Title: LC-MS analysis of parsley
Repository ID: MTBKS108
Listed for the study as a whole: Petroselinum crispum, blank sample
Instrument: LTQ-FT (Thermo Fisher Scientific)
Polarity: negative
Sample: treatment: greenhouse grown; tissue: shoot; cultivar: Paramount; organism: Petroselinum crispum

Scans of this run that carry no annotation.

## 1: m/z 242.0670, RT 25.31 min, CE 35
124.0930:7 136.0724:10 153.9835:5 170.0353:17 180.1159:5 196.0362:96 198.1045:70 214.1025:100 224.1358:5

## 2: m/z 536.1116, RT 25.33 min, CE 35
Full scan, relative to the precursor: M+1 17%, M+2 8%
197.0476:5 254.1831:16 272.1782:5 323.2358:12 341.1471:29 373.2270:31 383.2853:14 395.1407:6 407.1623:26 426.2282:8 435.2264:9 452.1782:39 458.2233:8 461.1117:8 470.2072:100 484.1932:23 502.1540:54 518.1152:86

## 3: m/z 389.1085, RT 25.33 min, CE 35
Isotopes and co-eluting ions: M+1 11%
112.9207:24 118.9225:74 131.0480:18 143.0254:20 149.0717:14 160.9780:13 165.0252:13 208.9951:11 227.1136:100 256.2007:9 257.2578:15 273.0986:11 282.8917:12 327.2374:9 343.2143:58 345.1996:40 369.0719:16 371.1828:53

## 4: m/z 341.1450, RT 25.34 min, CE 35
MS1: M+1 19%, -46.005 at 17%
179.0439:3 295.2372:100 323.1885:5

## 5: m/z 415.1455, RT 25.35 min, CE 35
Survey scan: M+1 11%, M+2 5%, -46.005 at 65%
369.1440:100

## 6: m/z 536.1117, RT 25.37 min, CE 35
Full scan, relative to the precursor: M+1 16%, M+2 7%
254.1451:15 320.1201:6 323.1199:14 341.2043:29 373.2314:32 383.2136:14 395.1946:7 407.1340:24 408.2858:6 426.2626:8 435.2336:9 452.1922:43 458.2523:8 461.1608:7 470.1925:100 484.1360:23 502.2234:58 518.1233:91

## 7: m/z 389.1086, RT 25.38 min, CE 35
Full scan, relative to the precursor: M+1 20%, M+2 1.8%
113.0418:29 118.9571:90 124.8494:32 130.9598:34 143.1269:10 148.9348:14 181.0002:11 209.1481:24 215.2437:12 227.1585:100 260.0203:14 302.1537:11 316.2299:11 329.0782:14 342.2145:19 343.0895:37 345.2332:55 371.1804:21

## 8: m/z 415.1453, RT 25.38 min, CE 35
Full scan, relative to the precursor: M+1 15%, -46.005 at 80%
369.1362:100

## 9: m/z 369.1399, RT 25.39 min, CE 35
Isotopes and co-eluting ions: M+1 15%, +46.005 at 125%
124.9381:3 148.8947:3 161.0087:17 191.0561:3 233.0792:7 237.1774:100 240.1750:2 293.0097:6 323.0997:5

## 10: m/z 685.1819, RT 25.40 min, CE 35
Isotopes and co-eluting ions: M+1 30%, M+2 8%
216.9286:4 303.0410:9 321.0149:11 345.0305:16 363.0163:6 364.1583:4 438.2194:11 480.0334:11 521.2452:25 522.1403:14 539.2232:8 540.1403:6 581.1100:12 582.2111:25 625.3414:38 626.2248:61 667.1196:91 668.1544:100

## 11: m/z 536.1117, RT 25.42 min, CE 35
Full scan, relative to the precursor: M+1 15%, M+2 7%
197.1333:6 254.1551:18 272.2007:6 323.1913:15 341.1221:30 373.2272:35 383.1331:16 407.0657:30 426.3659:6 435.1582:8 440.2635:6 452.2816:44 458.2604:8 461.0989:6 470.1779:100 484.1051:22 502.2083:55 518.1335:86

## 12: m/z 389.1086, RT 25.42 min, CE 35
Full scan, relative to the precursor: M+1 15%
112.9438:60 118.9066:80 128.1133:8 131.0416:19 143.0403:9 161.0093:7 183.1346:15 208.9486:33 214.0909:16 227.0691:100 257.9268:7 312.8729:27 328.1990:12 343.2775:29 345.1364:23 357.1138:6 370.2303:14 371.1273:33

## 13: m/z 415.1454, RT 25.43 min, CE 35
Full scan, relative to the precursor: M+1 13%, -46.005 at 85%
369.2191:100

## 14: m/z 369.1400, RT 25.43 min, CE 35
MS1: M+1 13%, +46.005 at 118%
160.9527:18 233.2300:8 237.0576:100 240.1796:5 293.1555:7 323.2072:5 325.2148:4 351.3129:3

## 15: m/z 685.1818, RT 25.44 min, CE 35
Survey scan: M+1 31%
217.0714:2 303.0900:10 303.8981:3 321.0981:5 322.1885:3 345.1247:9 363.0625:9 497.2814:3 521.2242:22 522.2714:19 539.1080:10 540.1551:8 581.2042:21 582.2320:15 625.2298:24 626.2038:27 667.2075:100 668.2036:94

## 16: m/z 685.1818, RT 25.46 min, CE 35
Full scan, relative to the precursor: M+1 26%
217.0348:3 303.1455:7 321.0628:7 345.0660:7 363.1208:5 521.2455:22 539.1035:7 581.1291:15 625.2371:36 667.0930:100

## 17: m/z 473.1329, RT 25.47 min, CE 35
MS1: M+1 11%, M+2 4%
157.0955:5 175.0436:2 261.1007:4 279.1042:20 375.1827:7 393.1895:5 395.1541:2 413.2137:3 427.0897:9 437.2184:3 455.1494:100

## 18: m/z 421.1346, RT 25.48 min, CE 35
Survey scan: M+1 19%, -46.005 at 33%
128.0730:2 171.0894:6 179.0499:9 224.9946:3 245.7995:4 258.9603:11 290.0208:3 331.1946:3 333.0455:24 334.1096:38 342.8807:3 353.2401:2 357.1358:13 375.0158:100 377.0196:4 385.2224:2 387.2487:3 403.2298:4

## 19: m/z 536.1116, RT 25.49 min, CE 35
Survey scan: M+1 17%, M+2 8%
254.0528:23 341.2124:28 342.3284:18 373.0928:24 375.2310:29 409.2411:33 452.2195:28 453.1680:33 470.2769:92 471.1832:64 472.1938:39 485.0895:19 486.1782:22 502.2766:22 503.2227:40 504.1398:42 519.0678:71 520.1993:100

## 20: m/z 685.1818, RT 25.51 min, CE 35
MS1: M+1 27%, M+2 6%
217.0489:3 303.0876:6 321.0688:7 345.1555:5 363.0446:6 521.1578:23 539.0845:8 581.2377:19 625.1703:26 667.1553:100

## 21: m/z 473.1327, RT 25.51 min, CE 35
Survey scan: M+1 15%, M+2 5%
157.0694:6 175.0873:3 261.0820:3 279.1157:25 375.2520:4 393.2959:4 413.2986:6 427.1750:6 437.1391:6 455.0996:100

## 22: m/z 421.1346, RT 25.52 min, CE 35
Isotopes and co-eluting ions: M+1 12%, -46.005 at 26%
170.8973:3 179.0363:10 197.2182:2 225.0027:3 259.1089:5 287.1667:2 319.1647:2 333.2657:8 334.2096:32 357.0499:3 375.0186:100 403.0821:9

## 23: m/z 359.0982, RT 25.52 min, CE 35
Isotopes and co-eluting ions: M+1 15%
112.9622:14 119.0972:19 135.0034:3 179.0374:26 197.1170:100 227.9313:5 237.2899:2 296.8914:5 298.3428:5 313.3175:20 315.0129:16 328.2538:2 341.1740:6 342.2380:5 344.0987:3

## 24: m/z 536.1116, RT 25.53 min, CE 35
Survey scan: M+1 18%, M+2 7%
254.1518:23 341.2402:21 373.1326:23 374.2291:25 384.2143:18 408.1334:26 409.2048:29 452.2676:23 453.2343:20 470.2175:73 471.2089:100 472.2468:28 485.1413:25 502.1277:24 503.0966:63 504.2543:44 519.1172:97 520.1639:80

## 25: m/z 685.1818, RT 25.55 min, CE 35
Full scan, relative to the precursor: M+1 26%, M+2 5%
216.9088:2 303.1105:7 321.2003:4 345.0227:6 363.0546:5 521.1996:26 539.1119:8 581.2436:20 625.2461:18 667.2087:100

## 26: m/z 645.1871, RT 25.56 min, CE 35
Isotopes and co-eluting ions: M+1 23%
381.1590:3 435.3056:3 453.2128:13 513.2136:35 567.2134:27 585.2099:100 603.2603:6 613.1618:2

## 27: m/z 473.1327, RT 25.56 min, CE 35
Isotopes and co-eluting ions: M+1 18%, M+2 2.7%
156.9750:4 175.0116:4 279.0692:22 349.2429:2 375.2090:5 393.2651:3 395.2090:2 413.2293:5 427.0527:5 437.1999:6 455.1326:100

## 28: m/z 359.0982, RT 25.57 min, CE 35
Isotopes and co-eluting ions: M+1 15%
113.0303:15 119.0161:26 120.0280:2 130.9785:5 135.0230:9 136.8574:2 142.9600:2 179.0430:30 197.0285:100 271.0324:4 298.3027:3 313.1713:7 315.2607:8 322.7830:4 340.2103:3 341.2032:8 342.1574:5

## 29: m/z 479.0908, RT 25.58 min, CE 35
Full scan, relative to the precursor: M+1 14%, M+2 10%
179.0741:4 197.0564:13 231.1533:7 263.0447:6 284.1055:11 323.2503:7 325.2692:8 350.0714:12 351.1639:5 357.2504:25 369.2314:66 395.1333:7 401.1745:31 413.2393:73 417.0749:7 435.2542:100 445.1263:4 461.1745:21

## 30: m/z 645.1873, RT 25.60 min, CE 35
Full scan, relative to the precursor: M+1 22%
381.1951:3 435.2140:3 453.2396:12 471.2178:2 513.1575:37 525.2107:2 535.1854:2 567.1744:30 585.1129:100 603.2066:7 613.1912:3

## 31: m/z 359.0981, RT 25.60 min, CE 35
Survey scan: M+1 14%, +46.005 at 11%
113.0062:14 118.9682:22 130.8990:7 134.9808:6 137.8687:5 142.9395:7 179.0683:27 196.9682:100 298.1880:6 312.1750:5 313.1384:9 315.1646:12 341.2666:6 342.1847:4

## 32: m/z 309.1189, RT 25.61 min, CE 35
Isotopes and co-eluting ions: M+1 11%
100.9821:12 112.9949:5 118.9088:10 129.0697:33 142.9143:6 146.9860:100 160.9628:7 179.0448:2 189.1527:3 201.1463:4 249.1137:2 263.1843:12 264.9941:3 281.1321:2 291.1839:11

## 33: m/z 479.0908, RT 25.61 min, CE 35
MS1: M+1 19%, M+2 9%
197.0603:13 231.1061:7 263.0245:7 284.1454:15 323.2172:5 325.1654:7 350.0690:11 351.1510:5 357.1414:21 369.2744:80 389.1935:4 395.1278:7 401.1603:33 413.2648:73 417.0964:8 435.1258:100 445.0560:5 461.0468:23

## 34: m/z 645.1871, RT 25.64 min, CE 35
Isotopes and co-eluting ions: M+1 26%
381.1335:2 435.1752:4 453.2092:13 471.1809:2 495.2946:2 513.2332:39 525.0250:3 567.1657:27 585.2969:100 603.1487:7 613.2177:3

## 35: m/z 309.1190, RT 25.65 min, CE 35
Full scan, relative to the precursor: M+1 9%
101.0000:11 113.0790:6 118.8985:5 124.9762:2 128.9845:29 143.0981:4 145.1375:2 147.0759:100 161.0662:3 178.8688:4 200.9127:3 249.1099:3 263.0324:7 291.0638:9

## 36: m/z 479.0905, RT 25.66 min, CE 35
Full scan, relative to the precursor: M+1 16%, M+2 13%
197.0653:11 230.9672:6 263.0353:5 284.1874:16 325.2187:6 350.0844:9 351.1791:7 357.2412:20 363.2435:4 369.2020:75 395.1898:8 401.0954:26 413.1411:74 417.1409:7 435.1667:100 445.1696:3 460.3510:5 461.0849:16

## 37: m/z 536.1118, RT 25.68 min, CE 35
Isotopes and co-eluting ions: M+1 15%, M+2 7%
254.1960:17 323.1686:11 341.1404:28 373.1639:33 374.1743:9 383.1381:17 407.1326:34 408.1271:9 435.2130:10 452.1540:37 453.2665:12 470.2385:98 471.2490:30 484.2202:23 502.1556:54 503.2329:18 518.1768:100 519.1659:22

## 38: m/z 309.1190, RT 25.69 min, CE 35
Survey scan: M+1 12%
100.9531:11 113.0063:10 119.0712:7 128.9622:27 142.9977:3 147.0603:100 160.9936:3 178.9797:3 189.1403:3 201.1424:4 249.0422:3 262.9828:6 281.1472:2 291.2115:8

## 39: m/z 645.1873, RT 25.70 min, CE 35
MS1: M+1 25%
320.9235:2 381.4366:4 382.2393:2 435.0531:3 453.2603:4 454.1084:9 513.1915:23 514.1765:30 536.0280:3 567.2061:10 568.3438:29 585.1767:38 586.1727:100 603.0829:5 604.1975:9 613.3547:3 614.2129:3

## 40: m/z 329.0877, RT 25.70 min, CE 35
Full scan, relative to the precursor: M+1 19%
96.8990:4 100.9967:25 105.0805:11 112.9968:25 119.0094:11 120.9803:4 122.9753:41 131.0388:4 143.0695:13 149.0385:63 161.0091:100 178.8837:5 209.2304:4 282.2488:12 283.1322:21 285.0682:37 311.1006:5 314.1540:10

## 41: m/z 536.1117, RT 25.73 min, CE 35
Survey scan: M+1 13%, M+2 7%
254.0419:17 323.0850:13 341.1754:32 342.1384:12 373.0866:37 374.1138:12 383.2552:16 407.0953:36 408.2086:14 452.1542:36 453.1910:15 470.1786:100 471.1908:51 484.1177:20 502.2422:57 503.2590:22 518.1018:99 519.2402:47

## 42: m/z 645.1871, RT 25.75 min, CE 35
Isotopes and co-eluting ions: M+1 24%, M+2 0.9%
265.1719:21 283.1994:10 379.3419:7 397.1632:21 415.1528:24 511.2736:5 514.2493:11 515.1755:4 529.2740:6 555.1840:9 568.1505:5 573.2493:7 585.3059:5 586.3481:30 587.2113:96 605.2456:100 615.2512:59 629.2374:7

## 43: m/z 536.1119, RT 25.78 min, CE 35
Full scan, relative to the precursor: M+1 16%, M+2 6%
254.1131:18 323.0795:11 341.1978:29 373.1538:31 383.1208:16 407.0946:29 408.1242:12 435.2389:10 452.1935:36 453.2975:15 470.2321:100 471.2396:40 484.1260:19 485.2668:10 502.0705:56 503.1605:19 518.1588:87 519.2156:35

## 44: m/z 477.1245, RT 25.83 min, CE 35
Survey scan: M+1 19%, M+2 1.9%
157.0565:15 175.0317:30 216.9245:21 277.1136:33 283.2765:8 287.3192:11 301.1465:20 319.1349:60 337.1399:100 355.0583:8 356.2754:9 389.1016:9 415.2285:8 417.1837:21 427.1225:11 441.2102:11 444.9981:11 458.9124:52

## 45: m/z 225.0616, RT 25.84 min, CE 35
152.0991:4 163.0826:3 179.0274:100 181.1352:3 207.1423:5

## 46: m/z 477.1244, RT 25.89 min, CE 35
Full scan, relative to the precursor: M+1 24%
156.9826:20 161.0175:18 174.8760:28 217.0079:58 221.2327:10 277.0265:56 287.0656:16 301.1685:21 319.1700:19 337.1693:100 342.9983:13 386.6540:16 389.0694:15 417.0990:32 427.0148:14 441.3285:15 445.0818:19 459.1945:100

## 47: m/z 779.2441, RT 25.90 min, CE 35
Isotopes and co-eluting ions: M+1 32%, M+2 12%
265.1485:12 283.1783:6 359.1772:4 379.2310:5 397.2469:34 415.3005:7 529.3132:14 547.1285:40 642.9767:4 645.0014:3 687.2438:24 701.4944:6 705.2866:5 719.2706:83 729.1921:8 737.2151:73 747.2624:100 761.4737:8

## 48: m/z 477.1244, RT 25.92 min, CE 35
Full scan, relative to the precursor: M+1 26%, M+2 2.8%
170.9945:14 175.0618:15 201.0570:12 216.9691:19 277.0923:26 287.2315:17 301.1516:15 319.2188:31 337.1878:100 387.3233:6 401.2138:8 417.2347:29 427.2320:6 433.1681:12 441.1201:16 445.3154:10 458.6861:30 459.2982:39

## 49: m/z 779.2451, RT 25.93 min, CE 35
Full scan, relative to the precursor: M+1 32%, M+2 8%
265.0587:10 283.2174:4 397.0917:23 415.2166:17 529.2429:15 546.9953:16 547.6176:8 571.2335:4 643.4073:4 647.4698:5 661.4866:4 687.2747:9 705.1603:17 719.2734:61 729.4444:6 737.3272:81 747.2011:100 761.3763:7

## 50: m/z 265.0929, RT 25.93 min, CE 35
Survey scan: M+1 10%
84.9958:15 86.9752:7 88.9028:26 100.9801:25 102.9843:100 112.9381:38 118.8971:27 124.9540:4 130.9825:5 142.9891:18 144.8496:6 156.9456:4 160.9925:11 164.9856:9 175.0570:5 178.9430:31 221.0529:6 247.0976:9

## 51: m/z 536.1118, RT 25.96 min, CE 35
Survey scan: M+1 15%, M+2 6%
254.1466:18 320.0721:6 323.1467:12 341.1464:29 373.2199:33 383.2327:13 395.1270:6 407.1127:25 426.2051:7 435.1594:6 440.1265:6 452.2768:38 458.2303:6 461.0399:7 470.2146:100 484.1136:24 502.1235:55 518.0974:86

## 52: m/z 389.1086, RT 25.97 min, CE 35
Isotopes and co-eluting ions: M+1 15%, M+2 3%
112.9330:29 118.9833:46 123.0022:13 142.9262:17 153.0952:60 154.0587:44 155.1194:17 197.2000:24 198.1197:20 208.9170:14 224.9614:61 226.0559:98 226.9679:100 268.2551:36 269.1686:15 326.9725:13 343.1895:14 371.0715:19

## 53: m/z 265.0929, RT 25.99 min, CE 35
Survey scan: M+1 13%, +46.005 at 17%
85.0322:16 88.9250:33 101.0530:35 102.9766:100 112.8501:38 118.9678:35 130.8648:5 142.9412:40 144.9778:11 149.1874:4 160.9805:13 165.0258:14 174.8171:6 179.0439:44 205.1593:7 219.0023:5 236.9215:4 246.8566:9

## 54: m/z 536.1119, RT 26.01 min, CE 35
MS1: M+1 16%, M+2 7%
254.2166:16 320.1659:7 323.0665:13 341.1968:31 373.2472:36 383.1738:16 395.2487:7 407.2101:27 426.2414:7 435.1485:12 440.2626:7 452.2757:40 458.2900:9 461.1653:10 470.2328:100 484.2216:27 502.1699:61 518.1597:97

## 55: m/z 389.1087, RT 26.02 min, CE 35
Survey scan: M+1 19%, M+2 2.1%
112.8989:24 118.8488:53 142.9496:15 153.1012:45 154.0475:22 155.1017:16 197.1045:28 198.0295:25 199.1050:15 208.9944:17 224.9976:78 226.1293:100 227.0052:91 266.9722:18 268.1175:28 268.9074:14 329.1377:16 371.2718:19

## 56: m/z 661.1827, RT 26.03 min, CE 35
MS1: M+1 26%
393.0189:2 411.1855:2 453.2465:7 471.2014:66 495.2875:6 513.2100:18 525.1699:2 567.1995:14 569.3588:2 585.2772:39 587.1796:2 601.1298:9 617.4472:2 619.2808:12 629.2783:100 643.2815:24

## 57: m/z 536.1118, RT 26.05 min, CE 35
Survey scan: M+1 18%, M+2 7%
254.0507:19 320.0606:6 323.2081:13 341.1617:30 373.1104:32 383.2818:15 395.2109:6 407.2159:29 426.2621:9 435.1849:11 440.1829:7 452.2787:41 458.3276:7 461.1827:8 470.2273:100 484.1385:25 502.2070:53 518.0814:94

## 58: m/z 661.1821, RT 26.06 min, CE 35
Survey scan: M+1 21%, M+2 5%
411.0164:5 435.1319:3 453.1725:6 471.1723:64 495.2529:5 513.2597:18 567.2844:12 569.1902:2 585.2288:38 601.1769:10 611.1558:2 619.2123:11 629.2448:100 643.2189:23

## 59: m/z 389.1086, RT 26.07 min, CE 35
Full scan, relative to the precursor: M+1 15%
113.0499:27 118.9448:43 130.9725:20 142.9556:16 153.0264:43 154.0977:35 197.0532:20 209.0578:14 225.1061:53 226.1127:53 226.9833:100 268.2878:16 311.2720:27 313.0143:14 343.1504:12 345.2336:16 370.2022:17 371.1211:18

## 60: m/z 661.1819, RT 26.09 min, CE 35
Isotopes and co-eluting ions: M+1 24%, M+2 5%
411.1671:6 435.2373:4 453.1751:7 471.1959:69 495.2485:6 513.2851:19 535.2614:3 567.2466:16 569.2352:3 585.2557:43 601.1938:13 611.1785:3 619.3041:13 629.3102:100 643.2545:26

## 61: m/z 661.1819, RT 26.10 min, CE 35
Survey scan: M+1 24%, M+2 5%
453.1489:8 471.2177:74 472.2036:25 495.2001:5 513.1824:20 514.2546:8 567.1998:13 568.2097:7 585.1658:38 586.2123:19 601.1743:11 602.2874:7 619.1491:12 620.1719:6 629.1553:100 630.2542:52 643.1849:27 644.1009:11

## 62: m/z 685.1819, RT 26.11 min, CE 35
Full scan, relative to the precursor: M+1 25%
302.9868:4 321.0275:3 345.0974:3 362.9812:5 495.2112:5 521.2184:21 537.2148:5 539.2197:7 581.1998:16 609.1459:5 667.0812:100

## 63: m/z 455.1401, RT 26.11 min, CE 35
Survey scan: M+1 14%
172.8984:2 218.9695:2 275.2665:3 292.9453:4 307.0307:4 322.1172:2 323.1258:2 326.0599:3 327.3028:2 339.1959:100 341.1689:2 357.0763:3 369.0654:2 379.1334:2 386.7208:5 406.9771:3 409.0802:12 437.1236:14

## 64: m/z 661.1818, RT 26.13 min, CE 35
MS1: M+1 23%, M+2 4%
411.1972:5 453.1797:7 471.2288:70 472.2625:16 495.1873:6 513.1553:18 514.3283:5 567.2545:13 568.1890:5 585.2639:40 586.2487:11 601.2274:12 619.2073:14 620.2342:4 629.2250:100 630.2174:31 643.1476:26 644.2367:10

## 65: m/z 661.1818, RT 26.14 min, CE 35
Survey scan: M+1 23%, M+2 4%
454.3094:5 455.2217:6 471.2192:21 472.2609:24 473.2333:33 514.1127:7 515.2405:14 568.2532:6 569.2255:14 585.3636:9 586.4539:18 587.2265:37 603.2443:13 620.9783:14 630.1912:29 631.2319:100 644.1115:6 645.2597:32

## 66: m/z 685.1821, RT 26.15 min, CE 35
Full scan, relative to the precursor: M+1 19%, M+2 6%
303.1493:3 321.0321:3 344.9298:6 389.2481:2 495.1154:3 521.0447:13 537.1538:5 539.0872:8 581.2880:16 609.1293:5 625.1536:5 667.1042:100

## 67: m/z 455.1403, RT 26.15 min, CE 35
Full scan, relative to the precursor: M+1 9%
292.9689:10 305.3404:12 319.0224:4 329.2788:6 337.0657:4 339.2722:100 341.1720:8 363.0420:5 367.3450:4 369.2904:7 382.2516:5 383.1224:4 387.2413:7 407.2450:13 409.1135:19 410.4379:11 436.6618:17 437.3452:11

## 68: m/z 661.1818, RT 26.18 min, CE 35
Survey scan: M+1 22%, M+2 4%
411.2121:5 453.3019:7 471.2075:64 472.1968:16 495.1001:5 513.1850:17 514.2402:5 567.1891:10 568.2590:4 585.2142:37 586.2291:14 601.2344:10 619.1793:10 620.2919:5 629.1895:100 630.1860:29 643.1891:26 644.2805:8

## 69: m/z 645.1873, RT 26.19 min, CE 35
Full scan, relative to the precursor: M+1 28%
381.0817:2 435.2347:4 453.2487:14 471.2085:3 513.1717:40 535.2121:2 567.2289:29 585.2444:100 603.2184:7 613.1889:3

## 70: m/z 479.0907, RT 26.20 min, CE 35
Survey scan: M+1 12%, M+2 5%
197.0529:10 230.9628:6 263.0613:5 284.1711:13 323.1758:5 325.2701:7 350.1540:8 351.2544:5 357.1542:21 369.1794:68 395.2293:8 401.1902:30 413.1617:75 417.1741:9 435.0908:100 445.0887:5 460.4709:4 461.1851:23

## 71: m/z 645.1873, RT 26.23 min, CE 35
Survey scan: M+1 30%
381.0495:3 435.2103:4 453.2033:10 513.1328:35 535.2454:2 567.2166:29 585.1785:100 603.3292:10 613.0767:3

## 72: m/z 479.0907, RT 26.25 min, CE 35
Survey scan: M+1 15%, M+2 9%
197.1254:11 231.0915:5 263.0399:4 284.1392:14 323.2390:6 325.1802:6 350.0198:11 351.0974:4 357.3013:22 369.2205:71 395.0998:7 401.2431:26 413.2190:71 417.1268:6 435.1109:100 445.2162:6 460.4071:4 461.2215:16

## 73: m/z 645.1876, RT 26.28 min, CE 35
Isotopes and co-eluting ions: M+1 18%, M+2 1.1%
381.0688:3 435.2145:4 453.1237:10 513.2673:40 535.1608:2 567.1598:28 585.1938:100 603.2471:9 613.2181:3

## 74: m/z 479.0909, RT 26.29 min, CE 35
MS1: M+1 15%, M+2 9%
178.9581:4 197.0504:14 230.9874:6 263.0201:6 284.1518:15 323.1984:8 325.3562:5 349.9884:10 351.1205:5 357.1555:28 369.2637:71 395.0046:8 401.2236:35 413.2372:83 417.0552:6 435.0786:100 445.2493:5 461.2023:19
